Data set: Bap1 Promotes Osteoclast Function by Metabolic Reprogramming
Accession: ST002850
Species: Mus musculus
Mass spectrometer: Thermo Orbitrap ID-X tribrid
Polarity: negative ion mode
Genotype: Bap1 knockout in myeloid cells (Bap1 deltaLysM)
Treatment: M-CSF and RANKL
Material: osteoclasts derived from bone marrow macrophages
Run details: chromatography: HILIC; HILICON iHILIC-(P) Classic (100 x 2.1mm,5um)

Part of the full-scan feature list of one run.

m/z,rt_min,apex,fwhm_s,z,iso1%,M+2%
110.976,1.35,1.2e5,8,-,-,-
278.115,1.35,8.2e4,8,1,11,-
554.310,1.35,6.0e4,8,1,35,-
409.236,1.35,5.3e4,7,1,17,-
554.346,1.35,4.4e4,7,1,23,-
87.009,1.37,7.2e5,9,1,3,-
136.007,1.37,4.6e5,9,1,2,4
115.040,1.37,1.6e5,7,-,-,-
164.021,1.37,7.9e4,9,1,14,-
155.002,1.37,7.9e4,21,-,-,-
528.295,1.37,5.9e4,9,1,22,10
72.993,1.37,5.4e4,7,-,-,-
116.929,1.37,4.5e4,8,-,-,-
76.970,1.37,4.5e4,14,-,-,-
91.022,1.40,1.3e5,27,-,-,-
71.014,1.43,5.2e4,7,-,-,-
304.097,1.43,4.1e4,10,-,-,-
130.051,1.46,2.0e5,5,-,-,-
160.007,1.46,1.1e5,7,-,-,-
73.029,1.46,7.2e4,7,-,-,-
134.008,1.46,5.8e4,7,-,-,-
133.016,1.46,5.8e4,5,-,-,-
189.034,1.46,5.4e4,10,-,-,-
116.928,1.46,4.3e4,7,-,-,-
218.103,1.49,9.2e5,5,-,-,-
307.112,1.49,2.9e5,5,1,11,-
228.127,1.49,7.0e4,5,-,-,-
94.981,1.52,5.9e5,9,-,-,-
132.013,1.52,2.5e5,7,-,-,-
178.018,1.61,6.5e4,9,-,-,-
126.905,1.61,5.6e4,11,-,-,-
89.024,1.64,3.1e6,12,1,4,1
218.103,1.67,1.8e5,16,-,-,-
134.047,1.67,7.1e4,20,1,4,-
187.042,1.69,7.8e4,11,1,3,-
178.018,1.72,1.3e5,9,1,4,4
89.023,1.72,7.3e4,7,-,-,-
89.026,1.72,4.2e4,11,1,6,4
152.002,1.75,2.3e5,7,-,-,-
160.061,1.75,4.7e4,16,1,6,-
89.024,1.78,3.2e6,9,1,0,-
307.112,1.81,1.9e5,29,1,9,-
89.024,1.87,1.2e6,9,-,-,-
91.022,1.87,1.1e5,12,-,-,-
152.002,1.90,5.3e6,14,1,3,5
153.005,1.90,1.8e5,7,-,-,-
106.981,1.90,1.7e5,14,1,2,4
152.006,1.93,5.4e4,12,-,-,-
305.012,1.93,5.2e4,12,1,7,8
91.022,1.99,9.4e4,21,-,-,-
128.035,1.99,5.8e4,14,-,-,-
94.981,2.02,6.8e5,11,-,-,-
89.024,2.02,3.6e5,14,-,-,-
128.035,2.02,1.9e5,11,-,-,-
301.056,2.02,1.3e5,16,1,8,-
255.233,2.05,2.3e5,9,-,-,-
116.928,2.08,7.1e4,38,-,-,-
128.035,2.14,1.3e6,13,1,5,1
94.981,2.14,6.2e5,5,1,0,-
112.985,2.17,7.4e4,7,-,-,-
124.991,2.17,4.1e4,15,-,-,-
94.981,2.20,6.1e5,11,1,0,-
128.034,2.20,5.5e4,9,-,-,-
94.981,2.26,6.4e5,7,1,0,-
166.054,2.26,8.1e4,50,1,5,-
146.046,2.32,2.1e5,25,1,4,-
134.047,2.32,1.2e5,7,-,-,-
155.001,2.32,4.3e4,11,-,-,-
114.936,2.38,4.2e4,14,-,-,-
78.919,2.47,4.9e4,18,-,-,-
134.047,2.50,6.0e6,7,1,0,-
80.917,2.50,7.0e4,25,-,-,-
135.050,2.53,3.5e5,12,1,2,-
266.089,2.53,2.5e5,14,1,7,-
309.095,2.53,2.1e5,12,1,9,1
533.188,2.53,1.7e5,10,1,17,3
107.036,2.53,1.7e5,14,1,5,-
326.110,2.53,1.3e5,14,1,10,-
135.044,2.53,1.1e5,14,1,4,-
134.050,2.53,7.0e4,16,1,12,10
92.025,2.53,5.0e4,17,-,-,-
134.047,2.56,6.4e6,17,1,0,-
94.981,2.59,6.5e5,32,-,-,-
91.022,2.61,9.9e4,34,1,1,-
112.051,2.64,1.1e5,14,1,3,-
134.047,2.73,1.2e6,9,-,-,-
243.062,2.73,7.2e4,7,-,-,-
111.020,2.76,1.3e5,7,1,3,-
116.928,2.76,9.3e4,36,-,-,-
114.936,2.76,4.2e4,14,-,-,-
255.233,2.79,2.2e5,16,-,-,-
243.062,2.79,1.7e5,9,1,7,1
128.035,2.82,1.2e5,9,-,-,-
94.981,2.86,6.4e5,13,-,-,-
91.022,2.86,9.3e4,11,-,-,-
96.970,2.86,8.6e4,7,-,-,-
194.906,2.86,6.0e4,16,-,-,-
279.039,2.89,2.4e5,13,1,6,27
134.895,2.89,2.4e5,11,-,-,-
112.986,2.92,8.2e4,17,-,-,-
155.002,2.92,5.8e4,58,-,-,-
302.066,2.92,5.7e4,22,1,10,25
128.035,2.95,1.1e5,9,-,-,-
136.892,2.98,9.4e4,22,-,-,-
146.046,2.98,7.6e4,33,-,-,-
134.894,3.01,2.9e5,17,-,-,-
91.022,3.01,7.8e4,27,-,-,-
134.895,3.04,2.9e5,38,-,-,-
208.935,3.04,9.5e4,13,-,-,-
94.981,3.07,6.0e5,17,-,-,-
112.985,3.07,8.7e4,61,-,-,-
98.967,3.07,6.8e4,18,-,-,-
166.054,3.10,4.8e4,13,-,-,-
114.936,3.13,3.9e4,13,-,-,-
130.957,3.16,4.0e4,17,-,-,-
96.970,3.25,1.8e5,24,-,-,-
164.071,3.28,2.6e5,7,1,8,-
136.892,3.28,8.5e4,9,-,-,-
98.967,3.31,7.8e4,18,-,-,-
130.957,3.34,5.4e4,16,-,-,-
92.928,3.34,4.5e4,29,-,-,-
96.970,3.37,2.1e5,11,-,-,-
208.935,3.37,1.2e5,24,-,-,-
210.932,3.37,4.1e4,35,-,-,-
330.919,3.40,5.2e4,45,1,18,35
136.892,3.46,7.5e4,17,-,-,-
91.022,3.46,5.4e4,14,-,-,-
92.928,3.46,5.0e4,12,-,-,-
430.301,3.52,2.9e5,7,1,17,55
482.349,3.52,9.6e4,9,1,22,-
456.325,3.52,6.4e4,14,1,18,23
402.270,3.64,1.8e6,9,1,22,64
454.317,3.64,1.4e6,9,1,25,-
428.294,3.64,9.5e5,9,1,24,31
96.970,3.64,6.0e5,7,1,1,41
255.233,3.64,3.3e5,53,1,16,-
267.073,3.64,1.6e5,7,-,-,-
112.986,3.64,1.6e5,53,-,-,-
435.323,3.64,1.5e5,9,1,27,4
452.338,3.64,1.4e5,9,1,27,5
426.314,3.64,7.5e4,9,1,31,40
293.176,3.64,6.5e4,60,1,21,-
409.299,3.64,6.2e4,7,1,26,32
93.009,3.64,4.9e4,7,1,5,-
114.936,3.64,4.5e4,22,-,-,-
406.264,3.67,1.8e5,9,1,19,-
152.048,3.67,1.1e5,12,1,4,32
769.569,3.67,9.0e4,9,1,53,93
152.002,3.70,7.3e4,7,-,-,-
94.981,3.75,4.0e5,22,-,-,-
267.074,3.81,1.8e6,14,1,11,1
426.286,3.81,8.3e5,9,1,19,-
400.262,3.81,6.0e5,9,1,20,24
303.050,3.81,4.0e5,15,1,8,28
424.307,3.81,8.1e4,9,1,24,-
407.292,3.81,7.4e4,9,1,28,-
642.320,3.81,5.0e4,9,1,25,76
381.268,3.81,4.4e4,9,1,19,32
715.506,3.81,4.2e4,9,1,48,29
398.283,3.81,4.1e4,9,1,34,43
93.009,3.81,4.0e4,21,-,-,-
374.238,3.84,1.4e6,10,1,21,64
96.970,3.84,6.1e5,17,-,-,-
378.233,3.84,1.2e5,10,1,24,-
130.087,3.87,4.3e5,17,1,7,-
83.025,3.87,4.4e4,69,-,-,-
136.892,3.92,4.1e4,21,-,-,-
128.035,3.95,7.7e4,28,-,-,-
94.981,3.98,3.7e5,35,-,-,-
92.928,3.98,5.5e4,21,-,-,-
135.030,4.01,7.2e4,17,-,-,-
208.935,4.01,5.1e4,18,-,-,-
166.064,4.01,4.5e4,12,-,-,-
242.043,4.04,4.1e4,7,1,15,-
112.986,4.07,1.1e5,7,-,-,-
686.143,4.07,4.0e4,7,1,21,-
256.060,4.10,6.2e5,14,1,8,34
173.057,4.13,1.9e5,7,1,5,-
96.970,4.16,4.0e5,21,-,-,-
259.130,4.16,3.5e5,7,1,10,-
98.967,4.16,1.8e5,21,-,-,-
167.013,4.16,1.6e5,9,-,-,-
135.030,4.19,5.8e5,9,1,4,-
386.114,4.19,2.3e5,7,1,9,-
124.007,4.19,1.9e5,11,-,-,-
181.029,4.19,1.7e5,5,-,-,-
191.020,4.19,1.4e5,7,-,-,-
134.895,4.19,1.2e5,21,-,-,-
128.035,4.19,1.0e5,12,1,8,-
129.019,4.19,8.0e4,5,-,-,-
290.088,4.19,6.1e4,7,-,-,-
212.023,4.19,6.0e4,7,-,-,-
80.965,4.19,5.7e4,7,-,-,-
110.976,4.19,5.1e4,7,-,-,-
165.040,4.22,5.7e5,7,1,5,1
287.052,4.22,9.2e4,5,1,9,-
91.022,4.22,8.6e4,7,-,-,-
94.981,4.25,5.7e5,9,-,-,-
305.045,4.25,3.5e5,20,1,8,3
94.981,4.28,5.1e5,9,-,-,-
148.044,4.28,8.7e4,11,1,6,5
242.078,4.28,6.4e4,13,1,12,-
211.001,4.31,5.6e4,7,-,-,-
91.022,4.34,9.3e4,11,-,-,-
345.087,4.34,8.8e4,7,1,9,-
203.082,4.34,5.5e4,7,-,-,-
155.002,4.34,4.4e4,7,-,-,-
173.082,4.34,4.3e4,7,-,-,-
89.024,4.34,4.0e4,14,-,-,-
259.005,4.37,4.2e4,7,-,-,-
167.021,4.40,9.1e4,7,-,-,-
94.980,4.43,5.8e5,7,-,-,-
203.083,4.43,2.6e5,9,1,9,-
94.981,4.46,6.0e5,9,-,-,-
195.051,4.49,1.6e5,7,1,5,-
304.034,4.49,1.2e5,7,1,5,-
166.054,4.49,1.1e5,20,-,-,-
91.022,4.49,1.0e5,5,-,-,-
245.043,4.52,4.3e5,5,1,8,2
384.098,4.58,1.1e5,9,1,10,3
155.002,4.58,4.1e4,9,-,-,-
116.072,4.61,4.5e5,7,1,4,-
165.040,4.61,2.1e5,9,1,5,-
245.114,4.61,1.1e5,5,1,10,2
131.035,4.61,5.1e4,5,1,7,-
94.981,4.67,5.9e5,11,-,-,-
116.072,4.67,3.0e5,11,1,7,-
321.049,4.67,9.5e4,11,1,8,-
114.056,4.73,2.9e5,11,1,4,-
357.087,4.73,1.7e5,9,1,8,3
282.084,4.79,4.0e5,10,-,-,-
87.009,4.79,6.5e4,9,-,-,-
89.024,4.79,5.4e4,29,-,-,-
91.022,4.82,1.1e5,9,-,-,-
157.037,4.82,9.1e4,9,1,5,-
123.902,4.85,4.3e4,25,-,-,-
130.087,4.85,4.3e4,18,-,-,-
282.085,4.88,1.5e6,8,1,10,1
94.981,4.88,7.7e5,19,-,-,-
255.233,4.88,3.9e5,54,1,17,1
308.087,4.88,8.4e4,8,-,-,-
76.970,4.88,6.4e4,56,-,-,-
155.002,4.88,5.3e4,19,-,-,-
308.099,4.90,1.8e7,13,1,12,2
617.204,4.90,4.3e6,12,1,20,4
591.190,4.90,1.5e5,8,1,23,-
68.579,4.90,9.6e4,10,-,-,-
68.579,4.90,7.6e4,7,-,-,-
112.986,4.90,6.8e4,10,-,-,-
330.080,4.90,5.4e4,13,1,14,-
173.496,4.90,4.3e4,17,-,-,-
900.296,4.90,4.2e4,7,1,35,-
308.094,4.93,5.1e5,12,1,18,-
290.088,4.93,5.0e5,8,1,12,-
926.310,4.93,1.8e5,8,1,33,10
87.009,4.93,1.6e5,10,1,3,-
308.109,4.93,1.4e5,10,1,4,3
308.088,4.93,1.2e5,13,1,8,-
170.046,4.93,9.2e4,13,-,-,-
283.264,4.96,1.2e5,54,-,-,-
599.193,4.96,4.0e4,10,-,-,-
94.981,4.99,6.8e5,12,-,-,-
91.022,4.99,1.1e5,33,-,-,-
128.035,5.01,4.8e4,7,-,-,-
222.977,5.04,1.0e5,5,-,-,-
110.985,5.07,3.8e6,19,1,1,1
78.959,5.07,1.1e6,5,-,-,-
420.091,5.07,5.5e5,7,1,8,2
180.067,5.07,4.1e5,8,1,12,1
334.970,5.10,1.3e5,14,1,2,2
110.985,5.13,3.7e6,7,1,0,1
78.959,5.13,9.1e4,7,-,-,-
222.978,5.16,8.5e5,14,1,2,1
196.895,5.16,6.0e4,17,-,-,-
110.987,5.16,4.3e4,16,1,5,67
190.952,5.18,8.4e4,12,-,-,-
376.926,5.21,5.6e4,19,1,3,-
210.911,5.21,5.5e4,17,-,-,-
78.959,5.24,1.6e6,16,-,-,-
282.945,5.24,1.2e5,19,-,-,-
129.019,5.24,9.4e4,12,1,4,-
176.056,5.24,7.3e4,11,1,4,-
318.077,5.24,5.8e4,11,1,9,4
316.532,5.24,4.3e4,9,2,20,-
195.051,5.27,1.2e5,11,1,6,-
288.120,5.33,1.1e5,7,1,7,-
124.007,5.45,1.3e7,10,1,2,5
249.022,5.51,1.4e6,12,1,3,6
499.052,5.51,9.3e5,9,1,3,8
624.068,5.51,2.4e5,10,1,11,22
124.010,5.51,1.6e5,17,-,-,-
749.085,5.51,9.7e4,10,1,18,29
125.007,5.51,9.6e4,15,-,-,-
749.074,5.51,8.3e4,12,1,19,34
106.981,5.51,7.5e4,14,-,-,-
124.011,5.51,5.4e4,14,-,-,-
81.953,5.51,4.3e4,15,-,-,-
79.957,5.54,1.1e5,14,-,-,-
124.007,5.59,1.3e7,12,-,-,-
118.051,5.59,1.5e5,10,-,-,-
721.102,5.62,5.9e4,8,-,-,-
471.071,5.65,1.7e6,8,1,9,3
596.086,5.65,1.8e5,7,1,12,-
346.068,5.65,7.1e4,12,-,-,-
179.056,5.65,4.4e4,7,-,-,-
112.052,5.65,4.2e4,14,-,-,-
346.055,5.68,1.4e7,8,1,11,1
693.119,5.68,8.1e5,8,1,21,4
94.981,5.68,5.9e5,33,-,-,-
255.233,5.68,3.3e5,12,1,16,-
347.053,5.68,2.4e5,8,-,-,-
818.135,5.68,1.5e5,7,1,32,-
283.264,5.68,1.0e5,19,1,21,-
89.025,5.68,5.4e4,8,-,-,-
145.051,5.68,4.4e4,8,-,-,-
134.047,5.68,4.2e4,15,-,-,-
526.120,5.71,7.9e4,8,1,18,-
166.054,5.71,5.2e4,17,-,-,-
368.037,5.71,5.2e4,8,-,-,-
147.030,5.71,4.8e4,12,-,-,-
346.073,5.71,4.3e4,7,-,-,-
671.157,5.73,1.1e5,7,1,28,-
89.024,5.73,5.3e4,13,-,-,-
250.039,5.73,4.3e4,10,-,-,-
76.970,5.73,4.0e4,24,-,-,-
324.094,5.76,1.1e6,10,1,9,1
94.981,5.76,5.8e5,20,-,-,-
91.022,5.76,1.3e5,27,-,-,-
653.140,5.79,9.4e4,8,1,25,-
431.092,5.82,5.3e4,8,1,17,-
493.110,5.82,4.3e4,8,-,-,-
306.077,5.85,8.7e6,8,1,10,4
152.535,5.85,4.1e5,8,-,-,-
613.161,5.85,2.1e5,7,1,22,-
272.089,5.85,9.6e4,10,1,9,-
154.062,5.85,8.9e4,5,-,-,-
307.075,5.85,7.9e4,8,-,-,-
146.049,5.85,6.8e4,7,-,-,-
168.028,5.85,6.2e4,10,-,-,-
188.056,5.85,5.4e4,8,-,-,-
328.058,5.85,4.1e4,8,-,-,-
146.046,5.87,6.8e6,8,1,5,1
130.062,5.87,1.1e6,5,-,-,-
88.040,5.87,9.6e5,5,1,1,1
128.035,5.87,3.9e5,10,1,5,-
102.056,5.87,2.5e5,10,1,5,-
112.052,5.90,4.6e4,10,-,-,-
130.062,5.93,1.6e6,8,-,-,-
88.040,5.93,1.3e6,5,1,3,-
171.006,5.93,4.1e5,7,1,2,1
256.096,5.93,2.6e5,7,1,6,-
108.012,5.93,2.5e5,7,1,1,3
387.165,5.93,2.2e5,8,1,9,-
403.149,5.93,2.0e5,8,1,9,-
154.062,5.93,1.4e5,7,1,7,3
197.022,5.93,1.4e5,7,1,5,-
242.080,5.93,5.8e4,10,-,-,-
318.096,5.96,3.9e5,10,1,7,1
152.996,5.96,4.0e4,10,-,-,-
88.040,5.99,1.1e6,7,1,4,-
124.007,5.99,1.2e5,12,-,-,-
96.970,6.02,5.4e4,10,-,-,-
94.981,6.04,4.1e5,7,-,-,-
130.062,6.04,3.6e5,11,-,-,-
133.033,6.07,9.4e4,7,-,-,-
117.019,6.07,8.6e4,9,1,4,-
247.094,6.07,4.6e4,9,1,11,-
132.030,6.10,2.8e6,7,1,0,1
127.051,6.10,4.6e4,5,1,7,-
662.101,6.13,5.9e5,9,1,11,2
112.040,6.13,1.8e5,11,1,4,-
133.033,6.13,1.3e5,11,1,16,-
131.046,6.13,1.0e5,12,1,4,-
540.055,6.13,5.0e4,9,1,17,-
663.100,6.13,4.9e4,12,1,29,-
145.062,6.16,9.6e5,11,1,5,1
280.050,6.16,1.3e5,11,1,6,3
190.018,6.19,1.7e5,9,1,5,4
341.109,6.22,3.3e5,9,1,10,1
112.040,6.22,1.9e5,11,1,4,-
88.040,6.22,1.7e5,18,-,-,-
154.027,6.22,7.0e4,9,-,-,-
94.981,6.28,4.1e5,18,-,-,-
171.006,6.28,2.2e5,7,1,2,-
96.970,6.31,1.2e5,7,-,-,-
104.035,6.31,4.6e4,5,-,-,-
244.059,6.34,2.1e5,13,1,5,1
91.022,6.34,1.0e5,14,-,-,-
146.046,6.34,4.0e4,13,-,-,-
323.028,6.37,2.3e6,11,1,9,1
147.030,6.37,1.7e5,7,1,5,-
74.025,6.37,1.7e5,11,1,1,-
647.067,6.37,5.2e4,7,1,19,-
145.014,6.40,4.3e5,11,1,5,1
182.059,6.40,4.9e4,14,1,5,-
163.025,6.40,4.2e4,11,1,6,-
101.024,6.43,6.9e4,11,1,4,-
128.035,6.43,4.3e4,13,-,-,-
214.048,6.49,1.7e6,9,1,6,1
124.007,6.49,6.6e4,13,-,-,-
